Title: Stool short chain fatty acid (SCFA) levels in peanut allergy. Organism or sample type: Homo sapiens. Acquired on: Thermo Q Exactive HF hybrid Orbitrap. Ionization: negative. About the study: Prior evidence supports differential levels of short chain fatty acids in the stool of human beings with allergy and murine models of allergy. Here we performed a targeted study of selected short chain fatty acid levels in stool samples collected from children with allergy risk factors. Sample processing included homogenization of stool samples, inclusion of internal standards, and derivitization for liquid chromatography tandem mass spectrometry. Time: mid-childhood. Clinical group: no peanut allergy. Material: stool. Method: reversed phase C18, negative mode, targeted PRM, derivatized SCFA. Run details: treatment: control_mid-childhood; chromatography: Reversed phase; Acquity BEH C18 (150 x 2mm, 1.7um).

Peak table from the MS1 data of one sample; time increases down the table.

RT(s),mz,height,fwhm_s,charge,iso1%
641,366.931,5.1e3,20,-,-
641,275.115,5.1e3,3,-,-
642,496.322,1.1e4,12,-,-
642,285.992,5.2e3,5,-,-
642,174.996,2.0e4,3,-,-
642,235.991,1.3e4,3,-,-
642,243.011,5.4e3,26,-,-
642,226.997,3.3e4,5,-,-
642,218.057,5.5e3,2,-,-
643,209.921,6.3e3,14,-,-
643,255.151,2.4e4,3,-,-
643,454.149,9.9e3,2,-,-
644,235.863,1.3e4,12,-,-
644,223.902,7.9e3,7,-,-
644,182.921,1.0e4,9,-,-
644,180.929,9.1e3,5,-,-
644,283.947,6.1e3,4,-,-
644,267.887,5.1e3,20,-,-
644,174.914,1.9e4,4,-,-
644,339.912,8.0e3,4,-,-
644,183.913,5.6e3,15,-,-
644,422.184,1.1e4,2,-,-
645,286.097,2.2e4,3,-,-
645,232.987,5.7e3,4,-,-
645,416.167,6.4e3,2,-,-
646,288.094,9.2e3,2,-,-
646,183.927,5.8e3,3,-,-
646,185.118,5.5e3,14,-,-
646,226.997,3.4e4,6,-,-
646,315.182,1.2e4,3,-,-
646,296.126,6.3e3,3,-,-
646,347.011,5.8e3,3,-,-
646,436.102,9.6e3,3,-,-
646,247.963,5.8e3,1,-,-
647,174.997,1.8e4,4,-,-
647,235.991,1.3e4,5,-,-
647,181.016,8.8e3,5,-,-
647,339.912,7.8e3,12,-,-
647,235.860,5.2e3,2,-,-
647,326.134,6.3e3,3,-,-
648,174.997,1.7e4,2,-,-
648,389.130,9.5e3,3,-,-
648,372.140,8.6e3,3,-,-
648,261.915,5.4e3,20,-,-
649,323.116,1.5e4,3,-,-
649,174.915,1.9e4,5,-,-
649,359.093,8.5e3,3,-,-
649,369.121,1.9e4,3,1,24
649,483.334,1.3e4,3,-,-
650,386.112,2.0e4,3,1,28
650,366.888,5.2e3,19,-,-
650,343.080,1.3e4,3,-,-
650,188.035,9.0e3,5,-,-
650,181.017,7.6e3,3,-,-
650,196.947,6.9e3,8,-,-
650,283.947,5.8e3,5,-,-
651,272.045,1.6e4,3,-,-
651,347.100,1.1e4,3,-,-
651,221.950,5.8e3,3,-,-
651,174.915,1.7e4,2,-,-
651,299.064,1.7e4,3,-,-
651,187.134,1.5e4,4,-,-
651,273.064,7.9e3,4,-,-
651,274.042,5.4e3,2,-,-
651,194.090,8.6e3,4,-,-
652,226.997,3.1e4,4,-,-
652,356.230,2.3e4,3,1,23
652,351.125,1.1e4,2,-,-
652,464.278,8.6e3,3,-,-
652,305.119,7.6e3,2,-,-
653,314.111,1.2e4,3,-,-
653,341.130,2.8e4,3,1,16
653,422.185,7.6e3,3,-,-
653,215.010,1.5e4,2,-,-
653,358.246,1.0e4,3,-,-
653,180.931,6.0e3,2,-,-
653,326.855,5.2e3,4,-,-
654,481.043,6.6e3,2,-,-
654,226.997,3.3e4,1,-,-
654,338.112,5.5e3,2,-,-
654,290.874,5.3e3,20,-,-
655,174.997,1.8e4,8,-,-
655,321.121,7.1e3,3,-,-
655,275.116,9.6e3,3,-,-
655,333.131,6.1e3,2,-,-
655,265.143,2.1e4,3,-,-
657,333.137,8.3e3,3,-,-
657,329.234,5.7e3,6,-,-
657,255.161,5.1e3,3,-,-
658,339.912,8.7e3,5,-,-
658,361.064,5.4e3,2,-,-
